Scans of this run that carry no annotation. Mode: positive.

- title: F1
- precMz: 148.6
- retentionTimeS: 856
#m/z, intensité
104.8, 6
116.4, 100
120.9, 7
129.7, 6
132.0, 5
134.4, 44
148.8, 68
//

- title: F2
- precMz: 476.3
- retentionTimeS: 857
#m/z, intensité
206.8, 5
214.9, 6
258.1, 49
333.9, 18
334.6, 19
335.5, 37
349.9, 8
350.9, 6
352.1, 39
353.3, 100
358.9, 24
362.7, 51
366.6, 40
377.8, 27
379.8, 79
381.2, 40
415.7, 9
426.2, 5
433.8, 5
458.9, 25
460.0, 15
476.0, 87
//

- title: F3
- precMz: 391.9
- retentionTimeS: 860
#m/z, intensité
148.9, 100
166.6, 53
260.1, 24
260.7, 7
278.6, 98
//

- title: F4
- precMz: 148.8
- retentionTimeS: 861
#m/z, intensité
116.6, 100
121.0, 7
129.7, 4
134.4, 44
148.7, 46
//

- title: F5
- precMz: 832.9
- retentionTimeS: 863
#m/z, intensité
264.9, 8
269.0, 14
280.6, 4
282.3, 6
284.6, 23
285.6, 7
294.6, 8
298.4, 40
299.2, 5
312.6, 16
327.0, 7
344.6, 6
354.7, 100
355.7, 12
358.5, 27
372.4, 13
385.0, 6
386.4, 11
414.9, 9
428.7, 12
429.6, 6
432.5, 5
459.9, 8
488.8, 6
502.5, 14
503.6, 11
520.3, 5
576.6, 6
//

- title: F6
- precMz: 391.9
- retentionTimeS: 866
#m/z, intensité
112.5, 4
148.9, 92
166.7, 49
260.4, 36
278.7, 100
//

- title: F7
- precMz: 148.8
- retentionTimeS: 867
#m/z, intensité
58.7, 9
116.6, 100
129.9, 5
134.5, 62
148.8, 40
//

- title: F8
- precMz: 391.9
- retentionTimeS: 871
#m/z, intensité
112.5, 6
148.9, 100
166.6, 53
260.3, 28
278.6, 100
279.8, 5
//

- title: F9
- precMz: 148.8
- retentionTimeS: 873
#m/z, intensité
116.6, 100
120.8, 5
130.1, 6
134.4, 30
148.8, 27
//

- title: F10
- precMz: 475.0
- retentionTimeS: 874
#m/z, intensité
195.4, 9
222.5, 36
240.3, 7
250.2, 21
282.8, 12
290.8, 18
316.8, 41
334.6, 100
348.6, 54
349.8, 14
350.7, 33
351.6, 61
352.4, 99
362.6, 36
366.5, 58
379.5, 66
380.3, 88
388.4, 10
389.5, 19
394.1, 77
395.5, 11
397.3, 20
398.8, 18
410.9, 53
412.0, 19
416.3, 9
456.0, 15
474.8, 66
//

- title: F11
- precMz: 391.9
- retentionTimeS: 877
#m/z, intensité
112.4, 5
148.9, 100
166.7, 46
258.8, 4
260.4, 28
278.6, 93
//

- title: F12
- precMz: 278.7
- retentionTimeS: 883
#m/z, intensité
75.3, 7
104.6, 12
148.8, 40
154.7, 16
166.6, 72
192.6, 7
204.4, 100
247.6, 18
250.6, 6
261.0, 10
262.2, 26
279.0, 14
//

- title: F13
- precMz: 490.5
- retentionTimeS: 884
#m/z, intensité
229.2, 28
231.0, 23
265.8, 6
266.7, 30
283.9, 31
296.1, 20
325.0, 8
331.3, 6
372.3, 19
377.8, 15
378.6, 100
406.1, 5
437.0, 21
440.8, 27
445.0, 15
452.0, 16
461.5, 32
480.9, 21
482.1, 6
//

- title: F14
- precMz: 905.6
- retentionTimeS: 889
#m/z, intensité
294.5, 6
341.8, 32
354.7, 61
358.5, 74
428.7, 100
502.6, 13
513.9, 5
532.2, 18
752.0, 52
755.5, 17
757.1, 84
763.4, 25
788.1, 9
856.5, 28
858.2, 19
866.7, 32
886.9, 23
901.2, 22
//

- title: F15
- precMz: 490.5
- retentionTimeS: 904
#m/z, intensité
236.5, 49
248.7, 17
265.4, 11
266.6, 42
326.2, 31
328.5, 11
378.2, 100
378.8, 65
394.4, 31
395.6, 7
409.3, 8
410.2, 16
412.4, 10
417.6, 6
431.0, 5
443.9, 77
444.9, 50
468.4, 25
472.2, 17
//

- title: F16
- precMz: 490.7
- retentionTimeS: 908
#m/z, intensité
262.5, 6
265.4, 8
266.5, 41
342.8, 9
368.6, 5
378.7, 100
391.6, 7
394.4, 11
409.4, 12
410.4, 26
443.8, 8
446.9, 22
458.9, 4
476.0, 32
481.2, 8
490.9, 16
//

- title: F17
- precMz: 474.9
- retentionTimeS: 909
#m/z, intensité
316.7, 9
333.9, 6
334.6, 81
340.0, 4
348.4, 5
350.6, 9
352.2, 100
356.7, 9
362.8, 29
365.7, 7
366.4, 32
369.9, 4
375.4, 5
377.6, 10
378.7, 8
379.7, 14
380.3, 42
393.2, 6
394.2, 26
407.4, 4
410.3, 6
427.8, 5
459.0, 6
475.0, 25
//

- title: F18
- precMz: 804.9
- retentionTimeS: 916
#m/z, intensité
301.7, 8
413.0, 92
414.0, 100
437.0, 5
774.1, 5
786.4, 9
796.8, 8
//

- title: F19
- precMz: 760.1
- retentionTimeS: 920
#m/z, intensité
280.9, 12
282.9, 24
297.6, 36
298.3, 51
298.9, 32
299.6, 62
300.4, 53
312.6, 22
344.4, 14
354.6, 14
359.8, 61
369.2, 13
374.3, 23
386.7, 44
387.5, 12
400.4, 33
428.8, 37
429.7, 17
432.1, 13
447.9, 14
502.4, 29
503.7, 44
504.6, 34
612.0, 17
634.9, 35
680.2, 12
743.4, 26
760.2, 100
//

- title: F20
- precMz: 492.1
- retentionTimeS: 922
#m/z, intensité
245.3, 12
266.3, 14
278.8, 17
281.5, 6
285.3, 7
316.9, 12
334.4, 8
348.5, 9
352.6, 9
378.6, 34
379.6, 100
391.4, 8
396.7, 14
397.5, 36
408.5, 19
410.4, 18
411.4, 38
412.9, 22
425.6, 5
426.4, 11
442.5, 17
464.7, 17
474.4, 23
484.9, 12
491.7, 23
//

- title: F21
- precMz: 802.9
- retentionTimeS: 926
#m/z, intensité
412.8, 34
416.9, 10
470.7, 58
473.1, 36
608.0, 17
644.7, 54
653.2, 24
671.1, 44
740.0, 37
761.1, 66
765.9, 3
767.0, 18
785.1, 10
802.9, 100
//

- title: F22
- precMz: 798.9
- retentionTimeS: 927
#m/z, intensité
424.2, 26
706.4, 15
712.2, 45
741.8, 54
767.3, 62
798.8, 100
//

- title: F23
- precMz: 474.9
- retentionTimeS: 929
#m/z, intensité
222.4, 5
316.7, 24
334.5, 85
348.6, 20
349.3, 6
350.7, 34
351.7, 89
352.5, 100
362.7, 60
363.7, 9
365.5, 27
366.4, 52
369.6, 4
370.5, 6
375.3, 5
377.4, 6
378.4, 7
379.2, 16
380.2, 81
383.8, 4
393.3, 7
394.2, 57
464.8, 8
474.9, 39
//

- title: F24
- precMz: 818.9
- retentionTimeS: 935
#m/z, intensité
349.1, 20
427.2, 25
546.8, 29
618.9, 8
656.3, 9
744.6, 41
750.3, 13
761.6, 11
767.0, 26
773.1, 100
786.1, 6
800.8, 23
819.3, 25
//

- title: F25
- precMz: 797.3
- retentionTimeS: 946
#m/z, intensité
492.1, 84
681.2, 32
733.7, 99
750.5, 62
753.1, 36
760.5, 99
767.1, 100
769.0, 53
//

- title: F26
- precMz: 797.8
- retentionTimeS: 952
#m/z, intensité
414.8, 74
668.4, 68
707.6, 78
724.1, 13
759.2, 26
786.0, 47
797.4, 100
//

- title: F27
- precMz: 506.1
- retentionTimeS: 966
#m/z, intensité
263.9, 47
279.8, 19
323.2, 20
341.6, 47
365.4, 66
366.7, 53
369.2, 11
392.3, 100
394.8, 53
406.1, 30
416.6, 17
435.5, 83
437.8, 20
487.5, 61
489.5, 37
492.1, 33
494.8, 14
505.9, 55
//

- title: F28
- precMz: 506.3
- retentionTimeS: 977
#m/z, intensité
228.7, 19
298.2, 13
328.8, 8
365.9, 7
389.4, 27
412.5, 11
416.9, 27
424.0, 19
435.0, 6
456.4, 56
462.4, 11
467.8, 5
489.1, 100
506.0, 53
//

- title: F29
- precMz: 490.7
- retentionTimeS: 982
#m/z, intensité
217.8, 9
265.6, 10
266.7, 71
284.0, 6
304.8, 6
312.6, 5
327.1, 6
350.5, 15
375.0, 12
377.3, 20
378.6, 100
395.4, 6
401.2, 4
409.2, 14
413.1, 5
428.1, 4
462.5, 7
468.8, 5
//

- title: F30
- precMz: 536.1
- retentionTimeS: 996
#m/z, intensité
346.9, 12
378.4, 20
413.1, 17
423.5, 28
437.1, 10
440.7, 85
447.7, 45
469.0, 53
474.7, 31
475.9, 57
482.0, 54
496.1, 23
498.0, 6
503.3, 100
505.5, 23
506.6, 36
526.4, 26
//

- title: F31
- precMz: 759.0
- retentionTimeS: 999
#m/z, intensité
262.7, 5
266.8, 9
280.9, 28
282.1, 10
297.8, 19
298.5, 82
299.5, 17
312.3, 12
344.5, 4
354.7, 5
358.4, 18
359.2, 8
386.3, 5
414.7, 7
428.7, 41
429.7, 19
459.6, 4
502.7, 100
503.7, 15
588.1, 8
677.3, 7
740.5, 15
//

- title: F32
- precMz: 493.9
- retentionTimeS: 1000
#m/z, intensité
268.7, 86
301.6, 20
312.6, 17
318.9, 22
329.2, 47
337.9, 14
353.2, 23
357.1, 17
360.1, 19
364.1, 57
368.5, 25
373.2, 54
379.8, 49
380.6, 82
381.5, 100
385.3, 20
393.6, 13
396.1, 23
397.7, 77
398.5, 44
404.9, 17
412.4, 15
415.6, 40
418.6, 36
419.8, 15
443.4, 25
447.0, 78
479.6, 11
//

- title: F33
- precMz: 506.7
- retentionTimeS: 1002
#m/z, intensité
260.2, 28
290.5, 19
365.8, 44
382.3, 8
386.9, 32
424.6, 55
434.3, 35
446.9, 41
451.1, 61
461.0, 100
477.6, 39
479.3, 30
481.2, 22
489.1, 13
//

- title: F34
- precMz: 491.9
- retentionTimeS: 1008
#m/z, intensité
222.5, 6
266.7, 18
284.1, 5
285.1, 9
286.0, 5
298.2, 5
311.4, 4
334.7, 24
352.1, 14
378.7, 100
379.9, 7
395.2, 10
396.5, 9
397.3, 14
410.4, 5
411.4, 13
415.1, 5
417.9, 5
425.3, 4
443.1, 6
472.9, 14
474.8, 12
491.7, 14
//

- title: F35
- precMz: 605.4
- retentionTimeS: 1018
#m/z, intensité
384.1, 5
410.0, 16
425.5, 16
436.7, 9
440.4, 10
462.3, 6
465.2, 12
493.1, 40
519.7, 6
549.2, 100
594.9, 18
596.1, 22
605.2, 18
//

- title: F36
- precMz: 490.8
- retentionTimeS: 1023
#m/z, intensité
265.4, 5
266.6, 62
283.3, 6
298.4, 14
330.2, 14
349.7, 8
378.7, 100
389.0, 8
395.7, 8
400.0, 4
409.4, 6
410.3, 19
438.0, 6
441.2, 9
444.7, 6
446.8, 11
460.0, 5
462.4, 9
476.3, 7
//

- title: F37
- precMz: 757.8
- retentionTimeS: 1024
#m/z, intensité
238.6, 5
248.9, 14
264.8, 24
266.7, 12
280.8, 35
282.3, 22
298.4, 100
312.6, 33
325.0, 12
344.9, 13
354.6, 21
358.4, 25
372.4, 14
375.6, 6
390.3, 19
414.7, 45
428.6, 66
443.2, 9
502.6, 48
518.6, 6
534.7, 7
548.5, 30
562.6, 9
632.9, 7
641.2, 11
671.5, 11
687.0, 11
725.7, 11
//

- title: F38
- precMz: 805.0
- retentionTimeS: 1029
#m/z, intensité
412.9, 100
414.0, 79
681.9, 7
747.2, 6
804.9, 4
//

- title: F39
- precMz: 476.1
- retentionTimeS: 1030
#m/z, intensité
250.6, 24
316.6, 21
317.7, 11
334.5, 52
335.6, 62
349.3, 34
349.9, 16
351.8, 29
352.5, 100
353.3, 76
357.2, 16
362.7, 50
363.7, 74
365.8, 30
366.5, 20
367.4, 63
368.3, 14
377.3, 16
379.4, 31
380.3, 86
381.0, 53
392.6, 12
394.2, 71
395.2, 42
399.6, 11
421.8, 7
426.0, 11
475.9, 66
//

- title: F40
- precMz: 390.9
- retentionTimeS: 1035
#m/z, intensité
148.9, 100
166.6, 49
260.4, 18
278.6, 68
//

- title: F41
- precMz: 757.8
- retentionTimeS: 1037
#m/z, intensité
266.7, 18
280.9, 24
282.4, 9
298.3, 100
298.9, 5
312.6, 37
342.5, 11
343.8, 15
358.4, 49
384.4, 5
414.7, 16
428.8, 68
460.9, 11
474.0, 6
502.7, 77
619.1, 7
676.2, 6
689.9, 5
690.8, 7
719.6, 11
720.8, 4
735.8, 9
//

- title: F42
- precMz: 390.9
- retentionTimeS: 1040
#m/z, intensité
148.9, 100
166.6, 41
260.3, 15
278.6, 66
//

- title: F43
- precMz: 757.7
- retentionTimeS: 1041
#m/z, intensité
264.9, 15
266.6, 39
268.8, 9
281.0, 22
282.3, 29
297.2, 16
298.4, 100
312.5, 7
344.4, 7
358.5, 43
372.5, 8
414.8, 12
428.6, 41
502.7, 41
533.5, 26
556.1, 8
614.9, 15
630.4, 19
645.4, 9
667.8, 16
670.3, 9
676.5, 26
730.1, 11
740.0, 8
743.4, 8
//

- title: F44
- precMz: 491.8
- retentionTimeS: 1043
#m/z, intensité
254.5, 5
266.6, 18
267.7, 16
299.4, 5
334.5, 9
350.4, 8
352.4, 6
366.6, 4
378.0, 8
378.7, 100
379.8, 13
397.3, 17
410.2, 18
411.5, 15
417.3, 4
459.6, 5
473.4, 5
474.4, 9
479.3, 8
//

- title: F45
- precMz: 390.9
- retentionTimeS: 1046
#m/z, intensité
112.5, 5
148.8, 100
162.9, 5
166.7, 63
180.6, 4
260.4, 19
277.9, 5
278.6, 76
//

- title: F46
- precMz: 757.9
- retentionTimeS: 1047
#m/z, intensité
220.7, 8
248.6, 5
264.7, 14
267.0, 5
269.1, 5
280.9, 30
281.7, 6
282.4, 16
297.7, 24
298.5, 100
312.5, 10
325.0, 17
344.4, 9
354.8, 7
357.9, 16
401.7, 7
414.3, 12
419.9, 5
428.8, 24
446.4, 8
502.7, 58
534.4, 9
645.9, 8
663.4, 5
676.2, 10
699.9, 7
711.0, 6
//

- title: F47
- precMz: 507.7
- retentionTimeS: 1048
#m/z, intensité
194.7, 37
283.5, 12
310.9, 30
311.8, 39
316.5, 72
322.1, 35
337.2, 98
364.8, 21
368.4, 30
374.2, 87
377.7, 71
379.2, 19
382.6, 19
384.4, 22
391.9, 55
394.7, 66
395.7, 45
412.1, 82
426.9, 44
432.4, 70
443.4, 20
451.0, 35
460.9, 16
464.9, 100
478.3, 27
489.7, 23
493.3, 20
498.8, 34
//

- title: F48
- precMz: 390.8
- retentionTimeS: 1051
#m/z, intensité
112.4, 5
148.9, 100
166.6, 50
259.6, 7
260.4, 21
278.7, 77
//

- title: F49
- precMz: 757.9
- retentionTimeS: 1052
#m/z, intensité
264.7, 13
266.5, 4
280.9, 5
282.5, 12
296.5, 26
298.3, 100
312.5, 8
354.6, 10
356.6, 8
358.4, 37
372.6, 39
385.2, 15
385.9, 7
428.7, 46
491.6, 21
502.6, 20
580.6, 21
601.2, 9
624.0, 6
662.6, 12
676.2, 4
677.0, 15
682.3, 16
725.4, 7
727.8, 7
740.3, 7
758.2, 21
//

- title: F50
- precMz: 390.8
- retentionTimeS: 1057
#m/z, intensité
148.9, 100
166.6, 59
259.3, 5
260.4, 21
277.8, 4
278.6, 75
//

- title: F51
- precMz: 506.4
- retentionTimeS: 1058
#m/z, intensité
236.7, 11
279.1, 38
283.0, 20
298.2, 39
306.1, 60
309.8, 35
314.9, 7
320.4, 33
326.0, 50
330.5, 12
349.4, 21
352.9, 20
357.1, 34
361.1, 100
367.6, 43
375.1, 48
391.6, 31
396.7, 55
403.7, 27
416.3, 57
421.8, 42
462.9, 45
469.7, 33
477.6, 46
487.8, 55
488.5, 17
492.5, 29
506.7, 48
//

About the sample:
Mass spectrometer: LCQ Advantage
Study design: Pseudomonas aeruginosa PA14 was grown with or without the bile acid taurolithocholic acid (TLCA) to see how it alters specialized metabolism. Extracts were separated into fractions A-G and analysed by tandem MS, with media-only and media plus TLCA controls.
Preparation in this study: Culture extracts fractionated into seven fractions (A-G), each run in triplicate; LC-MS/MS on an LCQ Advantage ion trap.
Treatment: untreated
Run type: medium control
Data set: Biofilm inhibitor taurolithocholic acid alters colony morphology, specialized metabolism, and virulence of Pseudomonas aeruginosa
Tags: Bile acids, biofilms, taurolithocholic acid
